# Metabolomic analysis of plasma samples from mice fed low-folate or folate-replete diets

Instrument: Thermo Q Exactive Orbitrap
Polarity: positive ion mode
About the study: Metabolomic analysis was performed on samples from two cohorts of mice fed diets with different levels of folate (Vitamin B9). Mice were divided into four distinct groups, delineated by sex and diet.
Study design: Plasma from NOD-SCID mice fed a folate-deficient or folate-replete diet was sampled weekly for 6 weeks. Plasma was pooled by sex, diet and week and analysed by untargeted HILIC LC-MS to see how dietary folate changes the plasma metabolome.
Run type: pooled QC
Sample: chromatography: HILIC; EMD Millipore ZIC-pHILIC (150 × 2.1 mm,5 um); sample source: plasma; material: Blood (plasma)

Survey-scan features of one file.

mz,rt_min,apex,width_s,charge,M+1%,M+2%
136.076,7.55,9.9e5,4,-,-,-
124.087,7.57,2.1e6,11,-,-,-
969.140,7.57,4.1e5,8,-,-,-
968.918,7.59,1.1e6,35,-,-,-
189.123,7.59,8.2e5,13,1,11,-
122.081,7.63,5.1e5,12,-,-,-
158.154,7.65,1.5e6,29,1,10,-
95.060,7.65,1.3e6,339,-,-,-
165.055,7.67,5.2e6,7,1,9,-
171.113,7.67,3.8e6,33,-,-,-
119.049,7.67,1.2e6,7,-,-,-
970.587,7.67,1.1e6,25,-,-,-
182.081,7.69,1.2e7,14,1,10,-
136.076,7.69,6.1e6,14,1,9,-
192.108,7.69,4.1e6,13,-,-,-
123.044,7.69,2.0e6,13,1,10,-
145.100,7.69,1.5e6,13,-,-,-
174.085,7.69,1.4e6,13,-,-,-
968.362,7.69,1.1e6,30,3,126,-
147.044,7.69,1.1e6,14,1,10,-
130.068,7.69,6.2e5,14,-,-,-
126.103,7.69,5.4e5,268,-,-,-
968.139,7.69,5.2e5,8,3,254,-
127.076,7.69,4.5e5,11,-,-,-
871.725,7.69,3.2e5,20,-,-,-
226.045,7.69,3.1e5,16,-,-,-
170.092,7.71,3.5e6,16,1,7,-
968.251,7.71,6.5e5,26,3,232,-
423.183,7.71,3.5e5,49,-,-,-
970.808,7.73,7.2e5,23,-,-,-
229.155,7.75,4.6e5,12,-,-,-
146.081,7.77,3.3e5,12,-,-,-
273.108,7.79,3.5e5,13,-,-,-
970.698,7.81,8.2e5,34,-,-,-
875.431,7.81,3.7e5,37,-,-,-
970.365,7.85,9.6e5,36,1,14,-
875.131,7.85,4.7e5,31,-,-,-
873.428,7.87,1.2e6,34,-,-,-
871.926,7.87,3.6e5,8,-,-,-
162.105,7.87,3.5e5,6,-,-,-
873.629,7.89,1.2e6,25,-,-,-
873.729,7.89,1.2e6,18,-,-,-
970.253,7.89,8.3e5,27,-,-,-
875.231,7.89,6.1e5,11,-,-,-
970.142,7.89,5.4e5,29,3,160,-
794.117,7.89,4.0e5,8,-,-,-
873.929,7.91,6.2e5,12,-,-,-
794.208,7.91,3.7e5,12,-,-,-
873.529,7.93,1.0e6,37,-,-,-
873.829,7.93,6.2e5,25,1,27,-
871.827,7.93,3.5e5,23,-,-,-
162.112,7.95,6.4e7,12,1,7,1
124.087,7.95,2.0e6,337,-,-,-
874.028,7.95,4.8e5,10,1,73,-
160.133,7.97,4.8e6,12,1,8,-
873.229,7.97,5.1e5,20,-,-,-
676.218,7.97,3.6e5,22,-,-,-
146.118,7.99,1.1e6,12,1,12,-
279.101,7.99,5.8e5,13,-,-,-
970.921,7.99,4.9e5,10,-,-,-
873.128,8.01,3.3e5,14,-,-,-
445.165,8.03,6.2e5,56,-,-,-
315.082,8.03,3.3e5,12,-,-,-
873.328,8.07,8.6e5,31,-,-,-
794.299,8.07,3.9e5,19,-,-,-
875.531,8.09,3.7e5,16,-,-,-
175.108,8.13,2.2e6,13,1,8,-
203.139,8.13,7.8e5,13,-,-,-
875.331,8.13,4.5e5,32,-,-,-
128.954,8.15,5.1e5,115,-,-,-
166.053,8.23,2.4e6,13,-,-,-
104.071,8.23,1.7e6,89,-,-,-
149.027,8.23,4.4e5,11,-,-,-
188.035,8.25,3.8e5,13,-,-,-
106.086,8.27,1.1e7,6,-,-,-
708.229,8.29,4.2e5,24,-,-,-
247.129,8.33,5.3e5,12,-,-,-
106.086,8.41,2.4e7,14,1,4,-
125.071,8.41,2.0e6,6,-,-,-
184.064,8.41,6.8e5,14,-,-,-
205.068,8.41,5.5e5,10,-,-,-
88.076,8.43,2.4e6,21,-,-,-
317.174,8.43,4.3e5,18,-,-,-
259.092,8.45,3.9e5,11,-,-,-
118.086,8.47,1.6e6,12,-,-,-
125.071,8.54,1.8e6,6,-,-,-
241.129,8.54,4.5e5,12,-,-,-
198.097,8.58,3.1e5,13,-,-,-
212.095,8.60,1.3e8,228,1,7,1
200.103,8.60,1.3e6,13,1,10,-
174.087,8.62,3.6e5,18,-,-,-
191.103,8.70,3.5e5,8,-,-,-
120.066,8.76,8.1e6,5,-,-,-
744.632,8.76,3.4e5,9,-,-,-
125.071,8.78,2.0e6,44,-,-,-
212.012,8.80,3.7e5,39,-,-,-
744.583,8.80,3.4e5,12,-,-,-
102.055,8.82,3.1e6,12,1,5,-
74.060,8.82,1.7e6,11,-,-,-
121.069,8.82,5.4e5,11,-,-,-
